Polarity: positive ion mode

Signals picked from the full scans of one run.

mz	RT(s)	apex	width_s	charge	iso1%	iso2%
139.991	663	2.6e1	5	-	-	-
143.966	665	2.3e1	6	-	-	-
141.965	666	4.2e1	13	-	-	-
335.263	666	2.0e1	6	-	-	-
467.134	667	1.5e1	6	-	-	-
186.965	667	4.2e1	5	-	-	-
469.240	667	3.3e1	5	-	-	-
184.990	667	3.1e1	16	-	-	-
559.187	668	2.5e1	5	-	-	-
487.249	669	6.7e1	7	-	-	-
139.993	669	4.0e1	15	-	-	-
527.251	669	2.6e1	10	-	-	-
561.177	669	2.2e1	6	-	-	-
558.173	670	2.8e1	7	-	-	-
113.017	670	1.6e1	11	-	-	-
112.518	671	1.9e1	14	-	-	-
494.332	671	2.9e1	7	-	-	-
143.964	671	2.3e1	10	-	-	-
128.953	672	3.0e1	6	-	-	-
291.202	673	7.4e1	7	-	-	-
154.996	673	2.7e1	5	-	-	-
241.892	673	2.1e1	9	-	-	-
113.020	673	2.0e1	12	-	-	-
1014.568	674	1.6e1	3	1	75	-
1015.048	674	2.2e1	5	-	-	-
619.265	674	2.1e1	3	-	-	-
154.991	674	1.7e1	3	-	-	-
100.510	675	3.4e1	50	-	-	-
287.631	675	2.2e1	5	-	-	-
338.291	675	2.1e1	3	-	-	-
158.010	675	1.6e1	5	-	-	-
288.637	675	2.0e1	5	-	-	-
494.323	675	1.8e1	4	1	28	-
1352.423	675	1.6e1	7	-	-	-
412.210	676	2.7e1	6	-	-	-
1018.550	676	1.6e1	9	2	112	-
632.201	676	4.1e1	4	-	-	-
452.245	676	3.5e1	7	-	-	-
776.439	676	1.9e1	3	-	-	-
337.178	676	1.8e1	6	-	-	-
1015.308	676	1.6e1	8	-	-	-
561.284	677	4.1e1	7	-	-	-
637.205	677	3.6e1	5	-	-	-
240.103	677	1.7e1	5	-	-	-
635.216	678	5.0e1	8	-	-	-
633.205	678	4.7e1	4	1	35	-
561.274	678	4.1e1	5	-	-	-
532.363	680	5.4e1	3	1	41	-
261.228	680	5.2e1	4	-	-	-
498.322	680	3.4e1	7	-	-	-
440.278	680	1.7e1	4	-	-	-
337.278	681	3.6e1	8	-	-	-
355.287	681	4.1e1	6	-	-	-
243.217	681	2.2e1	5	-	-	-
158.008	681	2.1e1	5	-	-	-
143.967	681	2.1e1	6	-	-	-
733.324	681	1.6e1	3	-	-	-
532.350	682	5.4e1	7	-	-	-
568.241	682	2.9e1	4	-	-	-
263.241	682	3.1e1	8	-	-	-
538.323	682	2.9e1	5	-	-	-
112.518	682	2.4e1	9	-	-	-
569.240	682	2.3e1	4	-	-	-
115.968	682	2.3e1	7	-	-	-
184.992	683	2.3e1	2	-	-	-
337.284	684	4.9e1	4	-	-	-
141.965	684	3.7e1	8	-	-	-
523.295	684	4.9e1	7	-	-	-
139.991	684	4.5e1	15	-	-	-
261.226	684	3.7e1	4	-	-	-
482.331	685	6.1e1	8	-	-	-
186.966	685	3.6e1	5	-	-	-
600.189	685	2.2e1	3	-	-	-
546.372	685	7.4e1	4	-	-	-
560.389	685	6.6e1	4	-	-	-
696.424	685	3.1e1	3	-	-	-
469.122	685	2.5e1	3	-	-	-
561.401	685	1.9e1	3	-	-	-
467.134	686	4.3e1	3	-	-	-
184.990	686	2.5e1	10	-	-	-
281.094	686	2.4e1	7	-	-	-
300.982	686	2.1e1	2	-	-	-
141.001	686	1.8e1	10	-	-	-
701.387	686	6.4e1	5	1	40	-
563.182	686	3.7e1	8	-	-	-
275.210	686	3.5e1	3	-	-	-
1067.446	686	2.9e1	7	-	-	-
532.220	686	2.5e1	7	-	-	-
128.956	686	2.5e1	6	-	-	-
247.063	686	2.2e1	5	-	-	-
443.186	686	2.2e1	6	-	-	-
559.185	687	7.3e1	8	-	-	-
1062.443	687	2.6e1	6	-	-	-
1031.481	687	2.0e1	4	-	-	-
293.212	687	2.0e1	5	-	-	-
560.190	688	4.4e1	9	-	-	-
991.499	688	3.6e1	4	-	-	-
534.220	688	3.6e1	7	-	-	-
1569.678	688	1.6e1	4	-	-	-
241.202	688	4.6e1	7	-	-	-
1065.454	688	4.0e1	6	-	-	-
1063.432	688	3.7e1	5	1	81	-
1036.479	688	2.5e1	6	-	-	-
370.164	688	2.0e1	4	-	-	-
507.280	689	7.1e1	7	1	29	-
955.593	689	6.1e1	7	-	-	-
500.281	689	3.6e1	8	-	-	-
1038.472	689	3.2e1	6	-	-	-
461.294	689	3.1e1	6	-	-	-
985.571	689	4.1e1	7	-	-	-
413.212	689	2.7e1	8	-	-	-
519.736	689	1.7e1	5	-	-	-
539.759	690	2.7e1	4	-	-	-
1035.478	690	2.5e1	4	-	-	-
1077.519	690	2.3e1	4	-	-	-
470.136	690	1.7e1	4	-	-	-
540.763	690	3.2e1	4	2	69	-
541.766	690	2.4e1	3	-	-	-
1046.600	690	2.1e1	6	-	-	-
287.631	691	5.9e1	7	-	-	-
526.279	691	3.9e1	3	-	-	-
528.257	691	2.9e1	4	-	-	-
115.970	691	2.3e1	6	-	-	-
289.636	691	2.1e1	4	-	-	-
240.102	691	2.0e1	4	-	-	-
113.017	691	1.6e1	9	-	-	-
288.637	692	4.9e1	6	2	51	-
128.952	692	2.4e1	2	-	-	-
549.807	692	1.6e1	6	-	-	-
540.268	692	1.5e1	4	-	-	-
412.217	692	7.2e1	7	-	-	-
632.206	692	4.6e1	7	-	-	-
601.268	692	3.0e1	7	-	-	-
335.169	692	1.9e1	5	-	-	-
619.267	693	4.1e1	5	-	-	-
549.314	693	2.5e1	4	-	-	-
288.137	693	1.8e1	6	-	-	-
635.212	693	7.2e1	8	1	34	64
288.130	693	2.8e1	5	-	-	-
633.210	694	6.9e1	5	-	-	-
548.299	694	6.1e1	6	2	52	-
561.291	694	4.2e1	3	-	-	-
634.197	694	2.5e1	6	-	-	-
806.967	694	1.7e1	3	-	-	-
546.793	694	6.0e1	4	-	-	-
1056.647	694	5.9e1	4	-	-	-
596.323	694	3.8e1	8	-	-	-
453.260	694	3.2e1	5	-	-	-
548.808	694	3.2e1	5	-	-	-
574.261	694	2.3e1	2	-	-	-
576.271	694	2.1e1	8	-	-	-
562.271	694	1.8e1	6	-	-	-
1149.538	695	3.6e1	5	1	68	67
1087.570	695	3.1e1	5	-	-	-
803.946	695	2.8e1	4	-	-	-
572.245	695	2.6e1	6	-	-	-
575.260	695	2.6e1	4	-	-	-
1085.563	695	2.1e1	5	-	-	-
1060.595	695	2.1e1	4	-	-	-
1082.569	695	5.0e1	4	-	-	-
801.956	695	4.2e1	3	2	76	-
287.130	695	3.5e1	7	-	-	-
1057.616	695	3.1e1	7	1	80	-
800.446	696	5.5e1	7	2	95	-
1082.551	696	3.9e1	4	1	92	-
799.448	696	3.7e1	2	2	87	-
1147.526	696	3.6e1	4	-	-	-
573.249	696	3.0e1	8	-	-	-
286.130	696	2.9e1	5	-	-	-
407.189	696	2.7e1	3	-	-	-
541.778	696	2.3e1	3	-	-	-
423.284	696	2.3e1	4	-	-	-
454.263	696	1.7e1	7	-	-	-
1153.523	696	1.7e1	3	-	-	-
262.237	696	5.8e1	5	-	-	-
610.247	696	3.9e1	8	-	-	-
553.289	697	4.5e1	9	-	-	-
562.383	697	2.5e1	4	-	-	-
638.217	697	1.5e1	4	-	-	-
571.252	697	5.1e1	8	-	-	-
553.278	698	5.6e1	5	-	-	-
309.214	698	4.4e1	5	-	-	-
801.444	698	4.2e1	6	-	-	-
617.255	698	3.6e1	7	-	-	-
115.966	698	1.9e1	7	-	-	-
243.216	698	6.9e1	8	-	-	-
542.782	698	5.4e1	7	-	-	-
263.243	698	1.9e1	4	-	-	-
611.246	698	1.9e1	4	-	-	-
101.074	698	1.8e1	7	-	-	-
561.388	699	6.8e1	6	1	36	-
311.033	699	3.9e1	6	-	-	-
799.438	699	2.7e1	4	-	-	-
534.352	699	5.1e1	2	-	-	-
597.319	699	5.0e1	4	-	-	-
407.197	699	3.2e1	7	-	-	-
570.249	699	3.1e1	7	-	-	-
269.181	699	2.6e1	6	-	-	-
598.314	699	1.8e1	3	-	-	-
511.262	700	3.9e1	5	-	-	-
